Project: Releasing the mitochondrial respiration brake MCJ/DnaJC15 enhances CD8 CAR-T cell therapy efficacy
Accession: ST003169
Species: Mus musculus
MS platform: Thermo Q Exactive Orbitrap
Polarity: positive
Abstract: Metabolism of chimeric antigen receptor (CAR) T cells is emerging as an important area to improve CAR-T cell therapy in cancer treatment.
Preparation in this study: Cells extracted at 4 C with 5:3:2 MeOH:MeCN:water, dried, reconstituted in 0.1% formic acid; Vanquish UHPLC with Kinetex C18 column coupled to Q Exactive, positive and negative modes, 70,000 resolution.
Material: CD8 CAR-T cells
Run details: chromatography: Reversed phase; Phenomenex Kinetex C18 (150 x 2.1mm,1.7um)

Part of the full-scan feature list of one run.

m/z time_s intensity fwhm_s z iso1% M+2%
214.929 43 7.5e4 6 - - -
149.971 43 6.5e4 6 - - -
198.089 43 3.9e4 4 - - -
199.990 43 4.3e5 5 - - -
230.096 43 2.3e5 2 - - -
147.974 43 2.0e5 6 - - -
101.096 43 1.2e5 62 - - -
158.008 43 8.9e4 1 - - -
292.899 43 7.3e4 6 - - -
252.012 43 6.1e4 2 - - -
214.953 43 5.7e4 9 - - -
328.946 43 5.7e4 6 - - -
167.982 43 5.2e4 5 - - -
261.996 43 1.2e5 2 - - -
137.990 43 1.1e5 2 - - -
201.986 43 1.1e5 9 - - -
280.007 43 1.0e5 2 - - -
162.130 43 4.2e4 1 - - -
303.023 43 4.2e4 1 - - -
172.956 44 8.5e5 4 - - -
161.006 44 6.3e5 7 1 4 33
118.123 44 5.7e5 2 1 6 -
240.927 44 3.8e5 6 - - -
209.974 44 3.2e5 9 - - -
165.985 44 1.6e5 6 - - -
144.102 44 5.7e4 4 - - -
204.969 44 1.0e5 5 - - -
189.001 44 7.0e4 6 - - -
170.961 44 6.6e4 8 - - -
175.090 44 5.5e4 64 - - -
229.907 44 4.7e4 8 - - -
276.928 44 4.5e4 8 - - -
244.093 44 4.3e4 1 - - -
448.291 44 1.5e5 11 1 30 -
249.937 44 7.5e4 6 - - -
158.961 45 1.2e6 5 - - -
137.990 45 9.4e4 4 - - -
124.039 45 6.2e4 22 - - -
356.941 45 5.4e4 6 - - -
234.055 45 4.9e4 2 - - -
231.971 45 8.8e4 6 - - -
99.014 46 8.4e4 2 - - -
207.925 46 6.2e4 7 - - -
259.852 46 4.3e4 7 - - -
172.956 46 9.2e5 3 1 4 15
157.999 46 1.1e5 7 - - -
149.940 46 1.0e5 9 - - -
307.083 46 2.1e5 2 2 26 -
160.133 46 1.9e5 2 - - -
189.959 46 1.7e5 7 - - -
265.909 46 1.6e5 7 - - -
176.927 46 1.0e5 6 - - -
166.943 46 6.0e4 7 - - -
283.263 46 1.2e5 65 1 21 -
148.933 46 5.2e4 8 - - -
267.906 46 4.4e4 6 - - -
348.070 47 3.2e5 3 1 10 -
174.953 47 3.2e5 10 - - -
136.062 47 1.4e5 6 - - -
90.008 47 8.0e4 3 - - -
133.927 47 7.8e4 9 - - -
191.956 47 5.5e4 6 - - -
233.960 47 5.4e4 6 - - -
332.562 47 6.4e5 4 1 6 -
131.930 47 2.5e5 12 - - -
146.118 47 1.9e5 3 - - -
99.014 47 1.2e5 2 - - -
405.239 47 6.8e4 89 - - -
176.952 47 4.7e4 11 - - -
98.984 47 8.2e5 2 - - -
664.117 47 9.0e4 4 - - -
110.522 47 5.8e4 3 - - -
210.933 47 5.6e4 9 - - -
209.922 47 4.1e4 11 - - -
308.091 47 8.0e5 2 1 11 5
72.081 48 1.7e5 4 - - -
218.984 48 5.5e4 5 - - -
269.880 48 3.9e4 5 - - -
125.986 48 4.4e5 6 - - -
238.928 48 8.4e4 11 - - -
110.522 48 7.0e4 2 - - -
177.958 48 5.2e4 9 - - -
99.512 48 7.1e5 3 - - -
329.930 48 8.1e4 14 - - -
330.985 48 7.1e4 6 - - -
346.933 48 6.4e4 5 - - -
204.969 48 6.0e4 2 - - -
352.937 48 4.9e4 7 - - -
361.616 48 4.3e4 4 - - -
372.545 48 4.3e4 8 - - -
171.993 49 4.7e5 5 - - -
122.019 49 3.4e5 46 - - -
148.977 49 2.4e5 8 - - -
343.605 49 1.7e5 42 - - -
193.930 49 7.8e4 15 - - -
335.933 49 6.8e4 4 - - -
608.089 49 4.9e4 8 - - -
200.013 49 3.2e5 6 - - -
157.999 49 1.7e5 4 - - -
333.064 49 1.6e5 4 - - -
160.055 49 6.3e4 11 - - -
299.258 49 5.7e4 28 - - -
241.886 49 5.6e4 6 - - -
224.128 49 5.4e4 9 - - -
149.022 49 4.9e4 13 - - -
144.037 49 4.0e4 8 - - -
152.997 49 5.4e4 5 - - -
351.277 49 4.9e4 8 - - -
234.957 49 4.8e4 7 - - -
150.521 49 4.5e4 12 - - -
166.053 49 4.4e4 3 - - -
218.024 49 3.9e4 6 - - -
150.014 49 1.0e6 10 - - -
132.004 49 9.7e5 48 - - -
173.030 49 7.2e5 10 - - -
144.043 49 1.9e5 9 - - -
344.541 49 7.7e4 4 - - -
159.000 49 7.2e4 12 - - -
357.281 49 6.5e4 4 - - -
204.045 49 5.6e4 12 - - -
359.018 49 4.6e4 4 - - -
74.032 49 4.6e4 5 - - -
102.034 50 7.5e5 5 - - -
343.212 50 2.4e5 85 - - -
86.097 50 1.9e5 2 - - -
161.050 50 1.3e5 8 - - -
162.045 50 6.3e4 8 - - -
83.086 50 5.5e4 16 - - -
269.248 50 4.7e4 25 - - -
195.968 50 4.3e4 9 - - -
182.985 50 7.7e5 4 - - -
198.025 50 2.5e5 2 - - -
157.999 50 1.5e5 6 - - -
200.033 50 5.4e4 18 - - -
192.000 50 4.7e4 2 - - -
323.926 50 4.5e4 9 - - -
121.027 50 4.3e4 11 - - -
174.034 50 6.6e5 2 - - -
202.029 50 5.7e5 2 1 9 3
90.009 50 1.7e5 4 - - -
179.013 50 1.7e5 4 - - -
337.602 50 1.7e5 29 - - -
156.024 50 1.0e5 2 - - -
294.982 50 7.3e4 3 - - -
104.009 50 7.2e4 11 - - -
266.987 50 5.7e4 2 - - -
83.517 50 4.6e4 4 - - -
194.040 50 3.9e4 1 - - -
268.983 50 3.9e4 2 - - -
205.029 50 1.3e5 1 - - -
227.985 50 7.7e4 3 - - -
109.522 50 4.3e4 5 - - -
208.989 50 4.0e4 8 - - -
168.065 51 3.9e4 5 - - -
176.972 51 3.9e5 58 - - -
338.102 51 2.1e5 3 1 13 -
157.999 51 1.0e5 4 - - -
184.961 51 8.5e4 57 - - -
128.019 51 5.2e4 56 - - -
364.065 51 4.9e4 3 - - -
90.008 51 2.1e5 5 - - -
84.081 51 1.6e5 14 - - -
247.943 51 1.5e5 11 - - -
355.612 51 1.3e5 9 - - -
223.064 51 8.3e4 24 - - -
371.101 51 4.5e4 21 - - -
130.967 52 4.5e5 56 - - -
349.609 52 1.4e5 8 - - -
257.928 52 5.0e4 6 - - -
279.909 52 4.5e4 5 - - -
139.050 52 8.0e5 3 1 7 -
119.528 52 4.2e4 10 - - -
99.512 52 1.0e6 6 - - -
125.986 52 5.4e5 13 - - -
156.966 52 2.1e5 57 - - -
193.989 52 5.6e4 38 - - -
345.274 52 4.5e4 2 - - -
78.997 52 4.4e4 7 - - -
110.020 52 1.2e6 7 - - -
186.956 52 1.2e6 19 1 5 -
207.985 52 8.9e5 3 - - -
96.961 52 5.1e4 7 - - -
185.983 52 5.0e4 55 - - -
251.914 52 4.9e4 5 - - -
134.118 53 8.6e4 2 - - -
166.029 53 4.3e4 10 - - -
185.081 53 4.0e4 11 - - -
114.972 53 2.1e5 56 - - -
158.117 53 1.7e5 2 - - -
182.985 53 1.0e6 13 1 5 -
159.969 53 3.0e5 45 - - -
247.140 53 7.2e4 1 - - -
141.959 54 1.1e6 17 1 4 -
169.036 54 9.4e5 1 - - -
193.029 54 7.5e5 1 - - -
350.060 54 2.4e5 1 - - -
309.089 54 1.9e5 1 - - -
217.003 54 1.0e5 2 - - -
147.023 54 9.7e4 2 - - -
231.097 54 8.8e4 2 - - -
167.030 54 7.5e4 1 - - -
225.001 54 7.1e4 1 - - -
167.999 54 4.3e4 8 - - -
319.062 54 8.9e5 1 - - -
158.005 54 2.5e5 1 - - -
152.071 54 1.9e5 1 - - -
88.112 54 1.8e5 1 - - -
330.073 54 1.6e5 1 - - -
179.048 54 1.4e5 1 - - -
278.572 54 1.4e5 2 - - -
310.176 54 9.3e4 1 - - -
188.050 54 6.4e4 2 - - -
233.059 54 6.0e4 1 - - -
281.248 54 4.2e4 66 - - -
176.030 54 1.2e6 1 1 18 -
133.032 54 1.0e6 1 - - -
153.041 54 8.0e5 1 - - -
613.160 54 7.5e5 1 - - -
179.013 54 6.4e5 1 - - -
161.003 54 5.5e5 1 - - -
137.046 54 5.3e5 1 - - -
207.008 54 5.0e5 1 - - -
104.053 54 3.9e5 1 - - -
156.024 54 3.3e5 1 - - -
140.987 54 3.3e5 1 - - -
230.982 54 2.6e5 1 - - -
229.155 54 2.4e5 1 - - -
360.140 54 1.9e5 1 - - -
133.008 54 1.7e5 2 - - -
236.059 54 1.6e5 1 - - -
228.996 54 1.6e5 1 - - -
175.108 54 1.4e5 1 - - -
184.018 54 1.3e5 1 - - -
151.018 54 1.3e5 1 - - -
319.564 54 1.3e5 1 - - -
194.040 54 1.2e5 2 - - -
166.053 54 1.2e5 1 - - -
158.154 54 1.1e5 1 - - -
238.980 54 8.6e4 1 - - -
198.160 54 8.5e4 1 - - -
247.129 54 7.2e4 1 - - -
166.086 54 6.2e4 2 - - -
187.108 54 5.5e4 1 - - -
186.993 54 5.2e4 7 - - -
201.008 54 4.7e4 15 - - -
186.076 54 4.3e4 14 - - -
129.052 54 1.1e6 1 - - -
262.050 54 8.3e5 1 - - -
268.104 54 7.6e5 1 - - -
131.053 54 6.6e5 1 - - -
290.045 54 6.2e5 1 - - -
218.024 54 5.2e5 1 - - -
74.096 54 5.1e5 1 - - -
84.045 54 4.9e5 2 - - -
236.035 54 4.7e5 1 - - -
231.056 54 4.0e5 1 - - -
246.019 54 4.0e5 1 - - -
134.534 54 3.9e5 1 - - -
133.515 54 3.6e5 1 - - -
136.076 54 3.6e5 2 - - -
229.975 54 3.4e5 1 - - -
171.149 54 3.2e5 3 - - -
208.040 54 3.0e5 1 - - -
118.123 54 2.9e5 1 - - -
137.988 54 1.9e5 2 - - -
147.044 54 1.9e5 1 - - -
233.051 54 1.7e5 1 - - -
274.972 54 1.3e5 1 - - -
224.996 54 9.7e4 1 - - -
238.030 54 8.4e4 2 - - -
154.028 54 7.6e4 1 - - -
252.012 54 7.5e4 1 - - -
143.082 54 7.4e4 1 - - -
113.035 54 7.3e4 2 - - -
330.163 54 6.0e4 4 - - -
133.905 54 5.4e4 19 - - -
90.028 54 4.6e4 22 - - -
138.054 54 4.0e4 5 - - -
198.087 55 4.7e5 2 - - -
190.029 55 3.9e5 2 - - -
246.977 55 2.0e5 1 - - -
260.972 55 1.6e5 1 - - -
286.017 55 1.1e5 1 - - -
162.034 55 8.5e4 3 - - -
210.035 55 6.6e4 1 - - -
96.961 55 4.9e4 36 - - -
158.081 55 4.1e4 18 - - -
110.020 55 1.1e6 2 - - -
121.065 55 2.0e5 63 - - -
99.056 55 4.7e4 16 - - -
200.972 55 2.5e5 49 - - -
110.522 55 9.7e4 8 - - -
114.055 55 8.0e4 4 - - -
148.019 56 1.1e6 3 - - -
172.018 56 1.1e6 3 1 4 -
172.977 56 3.1e5 5 - - -
158.006 56 2.5e5 2 - - -
330.060 56 1.7e5 2 - - -
132.066 56 8.6e4 4 - - -
164.030 56 5.5e4 4 - - -
208.985 56 4.0e4 32 - - -
99.512 56 1.1e6 5 - - -
99.014 56 2.4e5 10 - - -
366.133 56 9.7e4 2 - - -
174.957 56 6.0e4 13 - - -
70.013 56 8.7e5 14 - - -
189.073 56 8.4e4 2 - - -
171.063 56 7.9e4 2 - - -
224.957 56 5.9e4 23 - - -
214.029 56 5.3e4 2 - - -
146.019 56 5.3e4 4 - - -
204.045 56 4.0e4 6 - - -
207.985 56 7.8e5 10 - - -
297.057 57 1.6e5 2 - - -
231.971 57 4.1e4 38 - - -
284.099 57 9.0e4 2 - - -
233.150 57 5.1e4 2 - - -
109.101 57 4.1e4 43 - - -
172.956 57 3.7e5 31 - - -
117.935 57 4.2e4 6 - - -
218.984 57 4.0e4 3 - - -
330.985 57 4.8e4 18 - - -
180.102 57 4.8e4 2 - - -
87.100 58 1.5e5 2 - - -
269.088 58 9.3e4 2 - - -
251.914 58 5.1e4 6 - - -
291.070 58 4.6e4 1 - - -
248.071 58 4.5e4 2 - - -
137.046 58 9.7e4 2 - - -
194.118 58 7.5e4 7 - - -
74.032 58 5.5e4 6 - - -
238.928 58 5.0e4 11 - - -
99.034 58 4.2e4 11 - - -
157.999 59 1.0e5 5 - - -
69.070 59 5.0e4 6 - - -
361.616 59 5.0e4 8 - - -
139.963 59 7.8e4 41 - - -
257.928 59 4.1e4 15 - - -
172.058 60 1.6e5 2 - - -
230.024 60 1.3e5 2 - - -
238.980 60 5.5e4 2 - - -
323.926 60 4.5e4 7 - - -
143.082 60 3.9e4 3 - - -
207.008 60 1.9e5 2 - - -
248.035 60 1.2e5 2 - - -
188.997 60 8.4e4 2 - - -
181.009 60 6.7e4 2 - - -
256.990 60 5.9e4 2 - - -
364.117 60 5.7e4 1 - - -
213.980 60 4.9e4 2 - - -
258.977 60 4.8e4 2 - - -
198.007 60 4.2e4 2 - - -
230.982 60 4.2e4 2 - - -
112.520 60 4.0e4 7 - - -
102.034 61 9.4e5 9 - - -
99.512 61 1.0e6 19 - - -
104.542 61 4.8e4 10 - - -
145.035 61 1.1e6 4 - - -
111.020 61 8.7e5 15 - - -
202.078 61 8.3e5 11 - - -
91.028 61 1.8e5 14 - - -
133.099 61 8.1e4 2 - - -
247.943 62 1.4e5 34 - - -
250.074 62 7.8e4 2 - - -
183.988 62 6.8e4 36 - - -
248.071 62 4.2e4 2 - - -
91.024 62 3.9e4 3 - - -
87.004 62 2.2e5 19 - - -
323.069 62 5.9e4 1 - - -
223.013 62 4.5e4 33 - - -
83.038 63 1.2e5 27 - - -
229.155 63 5.4e4 2 - - -
100.510 63 4.1e5 49 - - -
91.028 63 1.6e5 1 - - -
233.150 63 5.9e4 1 - - -
241.216 63 5.0e4 66 - - -
352.937 63 4.1e4 14 - - -
218.139 63 4.3e5 2 1 10 -
279.909 63 4.6e4 15 - - -
145.035 63 1.1e6 4 - - -
354.079 63 4.1e4 2 - - -
262.165 64 4.3e4 2 - - -
169.998 64 4.1e4 12 - - -
90.507 64 4.3e5 22 - - -
384.089 64 7.7e5 2 1 14 9
157.999 64 7.0e4 2 - - -
220.064 65 1.1e5 2 - - -
331.598 65 8.5e4 4 - - -
351.277 65 5.6e4 6 - - -
203.139 65 5.5e4 2 - - -
182.985 65 1.0e6 2 - - -
167.013 65 2.8e5 51 - - -
221.060 66 5.1e4 2 - - -
189.123 66 4.6e4 1 - - -
151.097 66 8.0e5 2 1 6 -
168.123 66 1.5e5 2 - - -
196.154 66 1.1e5 2 - - -
189.052 66 6.1e4 2 - - -
89.060 66 5.7e4 1 - - -
102.553 66 4.6e4 15 - - -
